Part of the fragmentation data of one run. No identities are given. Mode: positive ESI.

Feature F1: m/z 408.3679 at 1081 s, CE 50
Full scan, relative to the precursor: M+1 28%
intense (above 33% of base peak) at m/z 134.0439 72.5148 81.7131 71.0195 358.2181 164.2637.

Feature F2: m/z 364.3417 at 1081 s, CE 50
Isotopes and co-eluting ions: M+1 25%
intense (above 33% of base peak) at m/z 98.2845 64.4133 112.1028 52.9033 90.8578 68.9560 102.2632.

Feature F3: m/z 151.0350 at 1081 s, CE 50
intense (above 33% of base peak) at m/z 45.0336 130.0746 82.7865 86.9930.

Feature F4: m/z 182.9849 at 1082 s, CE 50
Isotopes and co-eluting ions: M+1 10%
intense (above 33% of base peak) at m/z 80.3786 98.9843 94.9968 134.4204 63.9886 67.6491 45.2653.

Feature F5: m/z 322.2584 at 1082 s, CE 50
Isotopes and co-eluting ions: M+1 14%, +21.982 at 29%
intense (above 33% of base peak) at m/z 91.5047 290.2918 66.7650 254.3408.

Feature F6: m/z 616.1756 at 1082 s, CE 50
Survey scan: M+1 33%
intense (above 33% of base peak) at m/z 616.1752 557.1644 497.1422 498.1491.
moderate (8-33%) at m/z 599.6854 227.9423.

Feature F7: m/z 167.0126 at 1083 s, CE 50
intense (above 33% of base peak) at m/z 84.9597 81.9071.

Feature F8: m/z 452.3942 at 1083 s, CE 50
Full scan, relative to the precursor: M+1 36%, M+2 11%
intense (above 33% of base peak) at m/z 118.1445 169.0043 258.0110 365.7627.

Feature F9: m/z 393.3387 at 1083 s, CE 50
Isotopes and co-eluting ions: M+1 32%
intense (above 33% of base peak) at m/z 322.2531.
moderate (8-33%) at m/z 251.1688 52.0303 83.7998.

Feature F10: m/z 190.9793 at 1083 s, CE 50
intense (above 33% of base peak) at m/z 189.3122 91.8791 77.7202.

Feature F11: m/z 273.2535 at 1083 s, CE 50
intense (above 33% of base peak) at m/z 180.0807 167.0734 254.1681 190.9710 157.1476 242.2805.

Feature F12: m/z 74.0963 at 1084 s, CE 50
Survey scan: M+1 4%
intense (above 33% of base peak) at m/z 74.0964.
moderate (8-33%) at m/z 46.0651.

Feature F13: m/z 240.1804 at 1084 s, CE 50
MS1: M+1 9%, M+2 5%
intense (above 33% of base peak) at m/z 121.8232 99.7115 101.2803 208.2816 107.3835 100.6888 116.7061 92.5606.

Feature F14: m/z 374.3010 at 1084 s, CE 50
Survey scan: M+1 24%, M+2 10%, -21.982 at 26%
intense (above 33% of base peak) at m/z 138.4675 143.7466 126.3715 68.7330 113.6090 58.0405 51.7531.

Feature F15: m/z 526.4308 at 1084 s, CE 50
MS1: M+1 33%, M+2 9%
intense (above 33% of base peak) at m/z 89.0599 519.8653 70.9798 57.9631.

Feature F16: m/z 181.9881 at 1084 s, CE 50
intense (above 33% of base peak) at m/z 139.1239 89.0880.

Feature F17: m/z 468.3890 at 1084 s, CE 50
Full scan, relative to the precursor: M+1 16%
intense (above 33% of base peak) at m/z 228.4333 88.3879 53.4652 64.3049.

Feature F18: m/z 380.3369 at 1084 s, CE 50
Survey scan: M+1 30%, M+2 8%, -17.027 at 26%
intense (above 33% of base peak) at m/z 137.7533 65.4938 50.3435 96.4461 250.0062 53.3018.

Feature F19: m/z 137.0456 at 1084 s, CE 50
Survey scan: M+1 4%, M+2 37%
intense (above 33% of base peak) at m/z 137.0457.
moderate (8-33%) at m/z 53.6848 95.0999 81.7118 84.8238 65.5768.

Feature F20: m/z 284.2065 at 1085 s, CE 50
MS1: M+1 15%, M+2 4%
intense (above 33% of base peak) at m/z 78.0395 101.5937 110.0926 118.8680.

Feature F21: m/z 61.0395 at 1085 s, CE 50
intense (above 33% of base peak) at m/z 61.0395.
moderate (8-33%) at m/z 44.6304 45.9315.

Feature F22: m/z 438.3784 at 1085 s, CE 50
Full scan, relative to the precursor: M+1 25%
intense (above 33% of base peak) at m/z 78.0024 57.8679 241.3187 163.1852.

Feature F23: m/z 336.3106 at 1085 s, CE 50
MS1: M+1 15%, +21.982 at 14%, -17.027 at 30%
intense (above 33% of base peak) at m/z 107.0703 316.0652 58.8173 322.5987.

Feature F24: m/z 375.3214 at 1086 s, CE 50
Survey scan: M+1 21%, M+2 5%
intense (above 33% of base peak) at m/z 302.9772 183.9492 259.7982 77.0502.

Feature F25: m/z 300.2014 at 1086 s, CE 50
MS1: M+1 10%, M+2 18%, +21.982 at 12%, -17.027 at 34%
intense (above 33% of base peak) at m/z 86.5378 199.0010 174.2664 184.6563 148.2862 213.2908.

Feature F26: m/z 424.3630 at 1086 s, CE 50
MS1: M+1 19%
intense (above 33% of base peak) at m/z 81.8265 158.2439 53.7985 132.2181.

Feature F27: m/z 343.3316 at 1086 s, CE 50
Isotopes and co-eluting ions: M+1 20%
intense (above 33% of base peak) at m/z 135.1154 115.9565 55.7783 70.6349 236.2442 63.8609.

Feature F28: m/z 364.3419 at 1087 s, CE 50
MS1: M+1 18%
intense (above 33% of base peak) at m/z 82.0648 107.3998 226.7688 64.5282 129.0003 56.3964 61.1441.

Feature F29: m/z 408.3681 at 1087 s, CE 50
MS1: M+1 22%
intense (above 33% of base peak) at m/z 133.9604 83.3052 242.2981 84.7046 135.2433.

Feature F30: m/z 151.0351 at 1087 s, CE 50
intense (above 33% of base peak) at m/z 45.0335 139.2503 60.0272 143.3416 40.3918.

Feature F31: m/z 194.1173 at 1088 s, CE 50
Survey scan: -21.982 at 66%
intense (above 33% of base peak) at m/z 135.0436 194.1174.
moderate (8-33%) at m/z 58.0651 107.0485 168.0849.

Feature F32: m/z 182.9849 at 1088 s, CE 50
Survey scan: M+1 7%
intense (above 33% of base peak) at m/z 139.3236 60.8945 61.6923 43.8604 65.4139 108.8036.

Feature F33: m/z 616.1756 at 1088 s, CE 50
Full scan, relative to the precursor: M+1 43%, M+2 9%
intense (above 33% of base peak) at m/z 498.1472 616.1765 557.1647 497.1449.
moderate (8-33%) at m/z 483.1288 404.4168 363.8596 121.1199 200.2345 282.7803.

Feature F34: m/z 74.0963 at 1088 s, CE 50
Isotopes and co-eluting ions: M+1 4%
intense (above 33% of base peak) at m/z 74.0964.
moderate (8-33%) at m/z 46.0651.

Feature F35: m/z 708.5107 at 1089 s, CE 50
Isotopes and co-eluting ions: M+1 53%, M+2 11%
intense (above 33% of base peak) at m/z 495.2657 327.0776 551.3311 383.1401 439.2030 607.3902.
moderate (8-33%) at m/z 251.0477 127.8481 349.1923 155.8247 100.8652 376.3307 406.0395.

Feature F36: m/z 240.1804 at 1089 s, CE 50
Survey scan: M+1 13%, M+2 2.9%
intense (above 33% of base peak) at m/z 62.1960 58.1054 53.0203 101.7536 58.5487 172.3183 166.5798.

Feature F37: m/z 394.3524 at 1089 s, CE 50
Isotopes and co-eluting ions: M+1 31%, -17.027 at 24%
intense (above 33% of base peak) at m/z 394.3554 128.0112 125.4370 89.7604 194.4120 188.5057 131.6178 70.6670 54.0156 61.4597.

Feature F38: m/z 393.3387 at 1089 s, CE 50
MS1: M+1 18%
intense (above 33% of base peak) at m/z 322.2522.
moderate (8-33%) at m/z 233.5275 280.7075 59.7525 95.5490 52.7195 270.9298.

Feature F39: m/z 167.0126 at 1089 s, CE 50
intense (above 33% of base peak) at m/z 84.9595 52.2107 54.6290 41.9415 54.8804.

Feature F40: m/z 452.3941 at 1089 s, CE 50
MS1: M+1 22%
intense (above 33% of base peak) at m/z 89.0597 170.1500 241.0218 97.9952.

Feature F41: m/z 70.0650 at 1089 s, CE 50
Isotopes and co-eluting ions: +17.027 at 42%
intense (above 33% of base peak) at m/z 70.0652.
moderate (8-33%) at m/z 63.8015.

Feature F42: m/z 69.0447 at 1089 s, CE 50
intense (above 33% of base peak) at m/z 69.0447.
moderate (8-33%) at m/z 48.9486 64.8000 67.2913.

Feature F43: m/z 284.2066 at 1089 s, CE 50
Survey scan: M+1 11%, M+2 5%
intense (above 33% of base peak) at m/z 104.1288 203.4034 152.9133 74.5878.

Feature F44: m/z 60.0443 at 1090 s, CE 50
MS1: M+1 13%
intense (above 33% of base peak) at m/z 60.0443 43.0178.
faint (below 8%) at m/z 42.0338.

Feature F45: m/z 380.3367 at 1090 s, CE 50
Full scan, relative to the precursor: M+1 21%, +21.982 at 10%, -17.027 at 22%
intense (above 33% of base peak) at m/z 299.7055 167.9739 183.0855 203.0250 192.9419.

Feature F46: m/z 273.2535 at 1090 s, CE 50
intense (above 33% of base peak) at m/z 180.0805 167.0735 120.3160.

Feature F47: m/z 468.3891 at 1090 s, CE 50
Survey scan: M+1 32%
intense (above 33% of base peak) at m/z 164.3363 141.2053.

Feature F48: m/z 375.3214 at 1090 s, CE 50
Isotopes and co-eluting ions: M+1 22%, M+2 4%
intense (above 33% of base peak) at m/z 77.6276 98.1958 74.4679 55.8277.

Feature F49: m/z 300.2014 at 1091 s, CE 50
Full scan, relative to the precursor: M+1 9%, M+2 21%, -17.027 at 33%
intense (above 33% of base peak) at m/z 156.0898 52.9839 50.6053 62.4241 133.2723 128.3127 256.5372.

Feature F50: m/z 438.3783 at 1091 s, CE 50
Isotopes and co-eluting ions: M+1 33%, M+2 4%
intense (above 33% of base peak) at m/z 89.0601 371.8335 82.3444 73.7751 136.1319 147.3212 167.7785.

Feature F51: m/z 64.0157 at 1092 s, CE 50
intense (above 33% of base peak) at m/z 40.0680 41.3181 44.4165.

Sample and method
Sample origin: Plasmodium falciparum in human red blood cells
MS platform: Thermo Orbitrap Exploris 240
Run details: time: 8 h; material: red blood cells; strain: PfD7-GFP; health: infected; treatment: vehicle (DMSO); chromatography: HILIC; Atlantis Premier BEH Z-HILIC (100 x 2.1mm, 1.7um)
Data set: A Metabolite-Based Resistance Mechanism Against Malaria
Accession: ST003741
